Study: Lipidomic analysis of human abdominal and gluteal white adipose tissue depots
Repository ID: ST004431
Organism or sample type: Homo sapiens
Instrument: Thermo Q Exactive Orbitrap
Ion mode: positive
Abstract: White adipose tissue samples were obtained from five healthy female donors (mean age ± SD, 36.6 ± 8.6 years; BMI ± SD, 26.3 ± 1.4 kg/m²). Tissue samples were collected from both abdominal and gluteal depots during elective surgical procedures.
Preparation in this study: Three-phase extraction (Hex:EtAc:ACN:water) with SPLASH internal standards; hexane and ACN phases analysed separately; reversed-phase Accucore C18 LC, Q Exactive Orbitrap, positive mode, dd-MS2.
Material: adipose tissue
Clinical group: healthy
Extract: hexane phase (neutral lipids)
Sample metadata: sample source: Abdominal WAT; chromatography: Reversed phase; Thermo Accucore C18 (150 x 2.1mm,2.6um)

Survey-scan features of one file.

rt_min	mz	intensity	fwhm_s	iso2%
28.67	846.4863	8.4e4	117	-
28.72	280.1629	3.2e5	503	-
28.72	289.2742	1.3e5	431	-
28.72	442.3706	9.9e4	311	-
28.72	303.1584	7.2e4	21	-
28.72	614.5657	6.4e4	21	-
28.76	550.2187	9.3e4	189	-
28.76	838.7502	7.6e4	43	-
28.76	740.6773	7.5e4	29	-
28.81	284.9617	3.5e5	377	-
28.81	421.8891	8.1e4	53	-
28.81	416.3545	7.6e4	27	-
28.81	464.3750	7.4e4	53	-
28.81	464.9124	7.3e4	21	-
28.94	536.8035	1.6e5	368	-
28.94	631.8100	1.2e5	301	-
28.94	655.5716	7.9e4	45	-
28.98	618.3495	3.3e5	580	-
28.98	342.8693	3.1e5	426	-
28.98	540.4480	2.8e5	572	-
28.98	470.8128	1.5e5	390	-
28.98	332.8404	9.2e4	203	-
28.98	522.3860	8.0e4	21	-
28.98	761.2212	7.2e4	11	-
29.03	275.2010	8.2e4	19	-
29.07	572.4893	8.0e4	11	-
29.12	450.3585	7.9e4	61	-
29.16	497.4253	9.9e4	344	-
29.16	528.7717	6.8e4	32	-
29.20	328.0119	1.9e5	469	-
29.20	495.8348	1.6e5	434	-
29.20	276.8789	9.0e4	72	-
29.20	303.2899	8.1e4	48	-
29.20	932.7943	7.7e4	21	-
29.20	319.2252	7.0e4	16	-
29.25	295.2129	8.0e4	24	-
29.29	507.8605	8.8e4	77	-
29.29	698.5941	8.5e4	96	-
29.29	257.1363	8.1e4	106	-
29.29	352.9845	7.3e4	32	-
29.29	614.5668	6.9e4	16	-
29.34	283.2269	9.5e4	395	-
29.34	754.6549	7.6e4	37	-
29.34	271.1892	6.8e4	32	-
29.38	300.2174	8.1e4	19	-
29.38	299.1472	6.7e4	29	-
29.43	341.0942	7.3e4	29	-
29.43	522.3859	7.0e4	11	-
29.47	251.0006	3.1e5	493	-
29.47	279.1804	1.0e5	379	-
29.47	502.3749	8.2e4	16	-
29.47	780.6710	8.0e4	109	-
29.47	670.5631	7.8e4	48	-
29.47	352.2468	7.5e4	37	-
29.51	557.4460	8.9e4	303	-
29.51	570.4377	8.0e4	35	-
29.51	358.2010	7.4e4	19	-
29.51	336.2385	7.2e4	29	-
29.56	416.3545	7.4e4	21	-
29.60	371.8852	8.0e4	27	-
29.65	565.8197	9.1e4	157	-
29.65	633.8074	8.2e4	19	-
29.69	288.9558	1.1e5	352	-
29.69	474.3799	8.6e4	163	-
29.74	371.3272	8.8e4	165	-
29.82	298.3473	1.5e5	503	-
29.82	280.2356	8.3e4	178	-
29.82	601.5220	7.7e4	43	-
29.82	269.1749	7.1e4	32	-
29.87	317.1155	8.9e4	77	-
29.87	846.4861	8.8e4	16	-
29.91	267.1959	6.4e5	532	-
29.91	644.4950	1.3e5	455	-
29.91	585.5296	1.1e5	385	-
29.91	267.2323	1.0e5	379	-
29.91	736.6102	9.9e4	181	-
29.91	863.7550	9.7e4	234	-
29.96	672.7783	1.3e5	247	-
29.96	328.3579	1.1e5	407	-
29.96	336.2385	8.7e4	58	-
30.00	404.3014	1.0e5	347	-
30.00	426.2187	9.0e4	72	-
30.00	420.3331	8.2e4	114	-
30.05	497.8319	1.1e5	311	-
30.05	377.3270	1.1e5	401	-
30.05	255.1960	8.6e4	53	-
30.05	835.7676	7.6e4	40	-
30.09	251.2008	3.2e5	574	-
30.09	606.7880	1.4e5	319	-
30.13	299.1472	8.2e4	35	-
30.13	337.2164	8.1e4	42	-
30.13	773.2756	7.8e4	56	-
30.13	319.2252	7.6e4	50	-
30.18	273.1853	2.8e5	514	-
30.18	725.6135	8.3e4	37	-
30.18	633.8074	7.2e4	19	-
30.22	469.3939	1.1e5	393	-
30.22	652.5529	7.9e4	66	-
30.22	518.8844	7.0e4	24	-
30.27	251.1633	1.0e5	357	-
